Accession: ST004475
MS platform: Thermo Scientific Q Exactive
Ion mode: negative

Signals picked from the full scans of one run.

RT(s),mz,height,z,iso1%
496,217.108,4.1e4,-,-
496,121.074,2.8e4,-,-
497,413.124,7.9e4,-,-
497,206.058,6.1e4,-,-
497,231.087,6.9e4,-,-
497,140.962,6.0e4,-,-
497,291.145,4.6e4,-,-
498,133.064,6.1e4,-,-
498,403.556,1.2e5,2,29
498,83.049,5.9e4,-,-
499,382.550,1.4e5,2,32
499,304.115,6.8e4,-,-
499,219.562,4.1e4,-,-
500,249.841,4.0e4,-,-
500,253.086,3.0e4,-,-
500,247.119,2.9e4,-,-
500,140.963,2.9e5,-,-
500,123.857,8.6e4,-,-
500,84.022,3.2e4,-,-
501,259.119,1.2e5,-,-
501,217.108,4.8e4,-,-
501,224.803,3.1e5,-,-
501,225.796,2.1e5,-,-
501,125.945,9.7e4,-,-
501,227.794,5.0e4,-,-
502,123.946,1.2e5,-,-
503,182.920,4.2e4,-,-
503,203.930,3.2e4,-,-
504,84.028,1.6e5,-,-
504,118.942,5.9e4,-,-
504,282.948,5.6e4,-,-
504,200.945,1.5e5,-,-
504,98.956,1.5e5,-,-
504,178.963,7.5e4,-,-
504,156.912,4.8e4,-,-
505,98.965,2.8e4,-,-
505,217.836,1.7e5,-,-
506,105.955,1.7e5,-,-
507,136.863,3.2e5,-,-
507,299.006,9.2e4,-,-
508,140.963,2.7e5,-,-
508,247.843,1.0e5,-,-
508,271.999,4.6e4,-,-
508,184.919,3.8e4,-,-
508,189.052,3.4e4,-,-
508,124.984,3.3e4,-,-
508,122.033,1.8e5,-,-
508,110.985,9.7e4,-,-
508,182.922,8.1e4,-,-
508,148.950,3.5e4,-,-
509,180.924,2.3e5,-,-
509,226.801,1.6e5,-,-
509,138.860,6.4e4,-,-
509,144.975,3.1e4,-,-
510,256.996,4.5e4,-,-
511,123.858,1.2e5,-,-
511,245.845,1.1e5,-,-
511,238.877,9.6e4,-,-
511,136.862,9.3e4,-,-
511,283.029,3.5e4,-,-
511,345.016,3.2e4,-,-
512,154.062,2.1e5,-,-
512,122.033,1.8e5,-,-
512,236.879,1.1e5,-,-
512,270.003,1.1e5,-,-
513,156.999,5.2e4,-,-
513,125.854,8.2e4,-,-
514,220.996,4.9e4,-,-
515,383.052,1.6e5,-,-
515,156.999,4.9e4,-,-
515,428.059,2.8e4,-,-
516,393.542,3.2e4,-,-
516,219.562,6.7e4,-,-
517,115.004,1.8e5,-,-
517,766.108,3.6e4,-,-
518,606.074,3.3e5,1,18
518,302.534,1.1e5,2,20
518,628.056,4.3e4,-,-
518,440.132,2.8e4,-,-
518,123.947,1.0e5,-,-
518,125.945,7.9e4,-,-
518,121.032,4.9e4,-,-
519,122.033,1.8e5,-,-
519,171.006,1.2e5,-,-
519,159.887,3.9e4,-,-
522,179.038,2.3e5,-,-
522,140.964,2.7e5,-,-
522,333.059,2.4e5,1,9
523,179.919,4.5e4,-,-
524,151.026,4.5e4,-,-
524,175.025,4.4e4,-,-
524,540.053,1.3e5,1,14
524,217.072,4.2e4,-,-
524,744.105,4.1e4,-,-
525,140.963,3.3e5,-,-
526,115.004,1.4e5,-,-
527,105.955,1.8e5,-,-
527,684.084,3.1e4,-,-
528,218.006,1.4e5,-,-
529,140.963,3.2e5,1,5
529,229.012,3.6e4,-,-
530,123.947,5.7e4,-,-
530,118.994,5.6e4,-,-
530,83.001,5.0e4,-,-
530,125.945,4.3e4,-,-
530,77.015,3.3e4,-,-
530,172.098,3.1e4,-,-
531,219.007,3.0e4,-,-
532,613.140,6.2e4,-,-
533,141.070,2.7e5,-,-
533,123.946,5.5e4,-,-
533,83.049,4.1e4,-,-
533,182.922,4.8e4,-,-
534,141.070,2.5e5,-,-
534,323.029,5.2e4,-,-
535,129.019,2.4e5,-,-
536,174.992,2.7e5,-,-
536,111.009,6.4e4,-,-
536,140.963,2.7e5,-,-
536,144.916,7.5e4,-,-
536,132.982,5.9e4,-,-
538,587.030,6.9e4,-,-
538,141.921,3.7e4,-,-
539,100.926,8.2e4,-,-
540,141.071,2.7e5,-,-
540,165.019,2.2e5,1,8
540,118.927,5.0e4,-,-
541,187.905,7.4e4,-,-
541,205.072,1.3e5,-,-
541,175.061,1.1e5,-,-
541,97.931,5.0e4,-,-
542,203.056,6.2e4,-,-
543,116.969,3.0e4,-,-
544,161.046,2.9e5,1,8
544,135.895,5.7e4,-,-
544,83.049,5.5e4,-,-
544,126.056,3.3e5,-,-
544,130.061,3.1e5,-,-
544,86.025,3.0e5,-,-
544,106.041,3.0e5,-,-
544,116.036,2.9e5,-,-
544,95.025,2.9e5,-,-
544,123.057,2.2e5,-,-
544,98.972,2.1e5,-,-
544,186.104,2.0e5,-,-
544,184.098,2.0e5,-,-
544,112.041,2.0e5,-,-
544,94.030,1.8e5,-,-
544,124.052,1.8e5,-,-
544,135.045,1.7e5,-,-
544,118.051,1.7e5,-,-
544,164.072,1.6e5,-,-
544,144.067,1.5e5,-,-
544,137.036,1.5e5,-,-
544,158.082,1.4e5,-,-
544,144.046,1.4e5,-,-
544,87.020,1.3e5,-,-
544,100.004,1.3e5,-,-
544,97.041,1.3e5,-,-
544,173.045,1.3e5,-,-
544,125.036,1.2e5,-,-
544,191.056,1.2e5,-,-
544,157.051,1.1e5,-,-
544,110.025,1.1e5,-,-
544,124.040,1.1e5,-,-
544,108.046,1.1e5,-,-
544,136.040,1.1e5,-,-
544,118.041,1.0e5,-,-
544,150.056,9.7e4,-,-
544,269.212,9.6e4,-,-
544,297.244,8.7e4,-,-
544,146.025,8.6e4,-,-
544,151.051,8.5e4,-,-
544,99.047,8.5e4,-,-
544,92.025,8.2e4,-,-
544,165.067,7.8e4,-,-
544,159.103,7.5e4,-,-
544,118.927,7.3e4,-,-
544,142.051,6.8e4,-,-
544,172.098,6.5e4,-,-
544,271.228,6.4e4,-,-
544,241.108,6.2e4,-,-
544,92.035,6.0e4,-,-
544,119.077,5.9e4,-,-
544,122.061,5.7e4,-,-
544,221.067,5.5e4,-,-
544,102.020,5.4e4,-,-
544,91.030,5.3e4,-,-
544,110.036,5.2e4,-,-
544,113.036,5.0e4,-,-
544,303.145,5.0e4,-,-
544,139.051,4.9e4,-,-
544,154.087,4.9e4,-,-
544,77.015,4.8e4,-,-
544,118.994,4.8e4,-,-
544,127.051,4.7e4,-,-
544,127.015,4.5e4,-,-
544,140.036,4.5e4,-,-
544,307.140,4.4e4,-,-
544,154.051,4.4e4,-,-
544,321.156,4.4e4,-,-
544,236.953,4.3e4,-,-
544,105.019,4.3e4,-,-
544,169.051,4.1e4,-,-
544,139.040,3.9e4,-,-
544,99.020,3.9e4,-,-
544,196.073,3.9e4,-,-
544,231.124,3.8e4,-,-
544,170.082,3.8e4,-,-
544,72.009,3.7e4,-,-
544,156.060,3.7e4,-,-
544,95.050,3.7e4,-,-
544,137.072,3.7e4,-,-
544,76.012,3.6e4,-,-
544,158.072,3.6e4,-,-
544,141.030,3.4e4,-,-
544,167.046,3.3e4,-,-
544,168.067,3.3e4,-,-
544,315.145,3.2e4,-,-
544,140.072,3.2e4,-,-
544,156.067,3.0e4,-,-
544,155.046,2.9e4,-,-
544,139.023,2.9e4,-,-
545,88.040,9.3e4,-,-
545,123.858,3.1e4,-,-
546,117.929,2.7e5,-,-
546,115.004,1.9e5,-,-
546,123.027,1.5e5,-,-
546,297.107,3.9e4,-,-
546,162.931,3.6e4,-,-
546,217.108,3.2e4,-,-
546,136.892,1.4e5,-,-
546,177.040,6.7e4,-,-
546,189.040,6.6e4,-,-
546,304.061,4.7e4,-,-
546,142.925,3.9e4,-,-
546,280.957,3.6e4,-,-
547,159.939,2.8e5,-,-
547,96.976,1.5e5,-,-
547,115.921,7.8e4,-,-
547,194.906,2.4e5,-,-
547,161.936,6.8e4,-,-
547,198.954,5.0e4,-,-
547,162.893,3.7e4,-,-
548,156.945,5.6e4,-,-
548,174.934,3.8e4,-,-
549,175.025,8.5e4,-,-
549,161.914,5.1e4,-,-
549,118.023,3.6e4,-,-
550,140.964,2.0e5,-,-
552,171.911,5.3e4,-,-
552,83.001,4.8e4,-,-
553,141.071,2.1e5,-,-
553,102.056,1.7e5,-,-
553,136.863,3.4e4,-,-
554,166.975,2.1e5,-,-
555,448.004,4.4e4,-,-
557,140.964,2.1e5,-,-
558,505.979,1.4e5,1,12
558,252.988,4.4e4,-,-
559,148.907,1.2e5,-,-
561,338.067,4.1e4,-,-
562,410.563,5.6e4,2,42
562,83.001,4.6e4,-,-
564,141.071,1.9e5,-,-
567,141.071,2.2e5,-,-
569,179.038,2.6e5,-,-
569,425.081,8.6e4,1,17
569,136.863,5.5e4,-,-
572,156.999,7.7e4,-,-
573,289.115,4.1e4,-,-
574,148.906,9.2e4,-,-
576,83.001,4.6e4,-,-
577,140.963,2.0e5,-,-
577,156.999,8.1e4,-,-
577,141.070,1.8e5,-,-
578,744.084,1.8e5,1,22
578,190.935,5.2e4,-,-
578,604.070,3.5e4,-,-
579,115.004,8.3e4,-,-
579,387.551,5.2e4,-,-
579,766.066,3.1e4,-,-
579,141.071,2.0e5,-,-
579,184.986,8.3e4,-,-
580,195.906,3.4e4,-,-
580,175.025,1.2e5,-,-
580,289.512,1.1e5,2,26
580,601.009,6.7e4,-,-
580,300.001,4.6e4,-,-
580,323.029,4.3e4,-,-
580,205.035,4.0e4,-,-
580,698.986,2.9e4,-,-
581,113.025,1.4e5,-,-
582,294.993,8.5e4,-,-
582,161.914,5.3e4,-,-
582,196.976,5.1e4,-,-
582,173.009,4.8e4,-,-
582,194.937,4.5e4,-,-
582,190.936,4.0e4,-,-
582,337.040,3.8e4,-,-
582,197.895,3.6e4,-,-
582,236.953,3.5e4,-,-
582,97.000,2.3e5,-,-
582,194.906,2.2e5,-,-
582,78.981,5.9e4,-,-
582,118.927,3.0e4,-,-
583,196.895,3.2e5,-,-
583,192.023,3.1e5,-,-
583,259.022,1.8e5,1,11
583,412.882,5.9e4,-,-
583,96.939,2.1e5,-,-
583,140.964,1.7e5,-,-
583,265.043,4.1e4,-,-
584,156.999,7.4e4,-,-
585,148.906,8.0e4,-,-
585,140.977,3.7e4,-,-
585,140.963,2.0e5,-,-
585,159.965,1.9e5,-,-
585,78.936,7.2e4,-,-
585,254.913,5.4e4,-,-
586,96.939,2.6e5,-,-
587,98.974,1.6e5,-,-
587,174.947,2.9e5,-,-
587,217.016,6.2e4,-,-
587,80.963,4.5e4,-,-
587,254.959,4.2e4,-,-
588,141.071,2.0e5,-,-
588,198.918,8.3e4,-,-
588,148.906,8.2e4,-,-
588,191.104,4.8e4,-,-
588,83.049,4.7e4,-,-
589,193.024,6.5e4,-,-
589,434.864,4.2e4,-,-
589,158.925,3.7e4,-,-
589,263.475,2.9e4,-,-
590,314.905,1.4e5,-,-
590,252.491,7.0e4,-,-
591,97.000,2.6e5,-,-
591,292.924,9.8e4,-,-
591,273.002,7.5e4,-,-
591,527.970,6.3e4,-,-
591,603.966,3.7e4,-,-
591,141.071,2.1e5,-,-
591,506.992,1.1e5,-,-
593,336.887,9.5e4,-,-
593,156.999,8.1e4,-,-
593,507.993,3.3e4,-,-
594,78.937,6.3e4,-,-
594,83.050,3.4e4,-,-
595,96.960,2.7e5,-,-
595,96.939,2.3e5,-,-
595,402.011,2.9e4,-,-
596,115.004,6.7e4,-,-
596,78.982,6.1e4,-,-
597,96.960,2.1e5,-,-
597,141.071,2.0e5,-,-
598,96.939,1.8e5,-,-
599,260.892,3.0e4,-,-
600,456.846,3.2e4,-,-
601,140.963,2.1e5,-,-
601,83.001,4.6e4,-,-
601,118.993,2.9e4,-,-
602,156.998,7.5e4,-,-
602,298.932,7.0e4,-,-
603,148.906,7.8e4,-,-
604,238.910,3.3e4,-,-
605,96.960,2.2e5,-,-
605,141.070,2.1e5,-,-
605,164.021,5.0e4,-,-
607,156.998,7.8e4,-,-
607,191.105,3.1e4,-,-
608,96.960,2.3e5,-,-
608,97.000,1.8e5,-,-
610,378.013,3.9e4,-,-
611,115.004,6.9e4,-,-
613,97.000,1.7e5,-,-
613,156.998,7.6e4,-,-
614,96.939,1.6e5,-,-
615,140.964,2.1e5,-,-
615,156.998,8.2e4,-,-
615,399.994,3.8e4,-,-
615,241.959,3.5e4,-,-
615,96.960,2.2e5,-,-
615,169.046,9.1e4,-,-
616,243.083,2.8e5,1,15
616,132.086,4.7e4,-,-
616,242.200,3.7e4,-,-
616,362.039,4.9e4,-,-
616,78.937,4.5e4,-,-
616,241.961,3.2e4,-,-
617,141.070,1.9e5,-,-
617,190.936,2.9e4,-,-
618,122.985,1.1e5,-,-
618,324.083,5.9e4,-,-
619,482.961,8.3e4,-,-
619,280.036,2.8e5,-,-
619,179.038,2.6e5,-,-
619,122.033,1.7e5,1,9
619,115.004,5.8e4,-,-
619,138.971,2.9e4,-,-
